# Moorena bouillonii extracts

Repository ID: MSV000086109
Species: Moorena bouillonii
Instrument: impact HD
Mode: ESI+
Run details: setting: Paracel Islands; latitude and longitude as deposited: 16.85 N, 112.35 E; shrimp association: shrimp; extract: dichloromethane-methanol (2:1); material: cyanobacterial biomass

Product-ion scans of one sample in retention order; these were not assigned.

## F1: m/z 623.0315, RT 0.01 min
#Ion m/z	Intensity
269.9233	0.046
287.9350	0.037
289.9309	0.067
290.9151	0.039
291.9279	0.039
331.9439	0.100
333.9397	0.041
351.9513	0.076
353.9465	0.041
373.9565	0.041
393.9640	0.205
395.9608	0.038
413.9715	0.132
415.9666	0.132
455.9831	0.190
457.9805	0.056
475.9886	0.199
477.9856	0.346
540.0041	0.880
541.0060	0.098
558.0149	0.293
623.0319	1.000

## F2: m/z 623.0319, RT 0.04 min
#Ion m/z	Intensity
125.9655	0.037
269.9237	0.043
287.9362	0.036
289.9307	0.072
290.9156	0.037
291.9260	0.035
329.9491	0.035
331.9436	0.110
333.9400	0.035
351.9506	0.082
353.9466	0.039
373.9571	0.039
393.9634	0.193
413.9710	0.132
415.9659	0.132
455.9832	0.175
457.9793	0.058
475.9898	0.204
477.9857	0.353
540.0043	0.879
541.0065	0.092
558.0150	0.287
559.0187	0.036
623.0319	1.000

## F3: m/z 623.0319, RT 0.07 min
#Ion m/z	Intensity
269.9235	0.042
287.9353	0.041
289.9312	0.075
290.9154	0.045
291.9268	0.041
329.9487	0.041
331.9438	0.118
333.9395	0.038
351.9508	0.096
353.9476	0.038
373.9561	0.043
393.9640	0.221
395.9596	0.043
413.9712	0.134
415.9666	0.131
455.9824	0.187
457.9788	0.058
475.9900	0.219
477.9857	0.361
478.9829	0.043
540.0040	0.940
541.0064	0.099
558.0146	0.310
559.0181	0.039
623.0321	1.000

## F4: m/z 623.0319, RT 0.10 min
#Ion m/z	Intensity
289.9316	0.071
290.9156	0.038
291.9274	0.039
329.9478	0.037
331.9438	0.140
333.9397	0.038
351.9510	0.079
353.9460	0.046
393.9639	0.215
395.9604	0.042
413.9700	0.153
415.9655	0.125
455.9825	0.176
457.9799	0.061
475.9901	0.209
477.9855	0.376
478.9845	0.042
540.0041	0.919
541.0071	0.104
558.0151	0.303
623.0319	1.000

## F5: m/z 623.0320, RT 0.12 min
#Ion m/z	Intensity
289.9314	0.077
290.9156	0.043
291.9265	0.041
331.9440	0.121
333.9397	0.040
351.9517	0.080
353.9461	0.045
373.9567	0.042
393.9637	0.202
395.9596	0.043
413.9704	0.134
415.9663	0.137
455.9830	0.178
457.9806	0.058
475.9896	0.230
477.9851	0.364
478.9844	0.039
540.0043	0.960
541.0066	0.110
558.0153	0.303
623.0319	1.000

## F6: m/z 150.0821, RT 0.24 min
#Ion m/z	Intensity
86.0649	1.000
87.0685	0.087
106.0379	0.052
107.0213	0.295
127.0233	0.044
150.0810	0.386

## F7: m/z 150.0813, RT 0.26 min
#Ion m/z	Intensity
68.9493	0.092
77.0069	0.091
80.0168	0.138
81.9831	0.045
86.0652	1.000
86.9611	0.068
87.0683	0.057
107.0208	0.556
108.0536	0.056
122.0457	0.041
127.0260	0.053
127.9952	0.069
150.0816	0.184

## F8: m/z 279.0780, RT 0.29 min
#Ion m/z	Intensity
92.0192	0.258
95.0303	0.042
108.0162	0.647
109.0197	0.043
122.0448	0.099
124.0608	1.000
125.0638	0.078
155.9887	0.481
186.0134	0.303
204.0255	0.575
205.0283	0.043
213.0959	0.213
279.0779	0.132

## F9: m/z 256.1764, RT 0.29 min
#Ion m/z	Intensity
79.0222	0.092
81.0378	0.553
83.0532	0.137
91.0237	0.055
95.0225	0.050
98.0670	0.727
104.0796	0.091
105.0400	0.089
107.0578	0.049
111.9803	0.055
112.0850	0.351
118.0409	0.046
124.0586	0.045
129.0452	0.045
134.0712	0.069
137.0224	0.051
139.0065	0.060
148.9881	0.046
158.9038	0.042
168.0676	0.069
171.0965	0.043
174.0882	0.052
180.1550	1.000
181.1561	0.114
198.9528	0.042
210.0276	0.044
246.0863	0.062
256.1747	0.616

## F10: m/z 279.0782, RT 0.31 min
#Ion m/z	Intensity
92.0191	0.281
95.0309	0.052
108.0163	0.653
122.0448	0.086
124.0609	1.000
125.0635	0.055
155.9887	0.419
186.0132	0.259
204.0255	0.484
213.0963	0.191
279.0781	0.101

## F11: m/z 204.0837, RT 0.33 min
#Ion m/z	Intensity
91.0237	1.000
92.0271	0.055
97.9941	0.387
103.0252	0.041
112.0115	0.046
113.0197	0.470
117.0429	0.082
126.0271	0.041
127.0281	0.081
128.0356	0.073
129.0438	0.082
143.0484	0.057
144.0335	0.244
144.0571	0.253
145.0401	0.058
154.0424	0.068
155.0282	0.121
159.0575	0.087
172.0546	0.126
176.0859	0.040
187.0557	0.076
204.0835	0.104

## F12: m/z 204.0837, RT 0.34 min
#Ion m/z	Intensity
91.0239	1.000
92.0273	0.082
97.9942	0.412
112.0119	0.053
113.0196	0.446
115.0271	0.045
116.0347	0.043
117.0429	0.085
127.0288	0.093
128.0355	0.059
129.0438	0.059
143.0493	0.051
144.0330	0.181
144.0565	0.220
145.0396	0.058
154.0428	0.059
155.0301	0.103
159.0576	0.052
172.0543	0.095
187.0554	0.057
204.0834	0.098
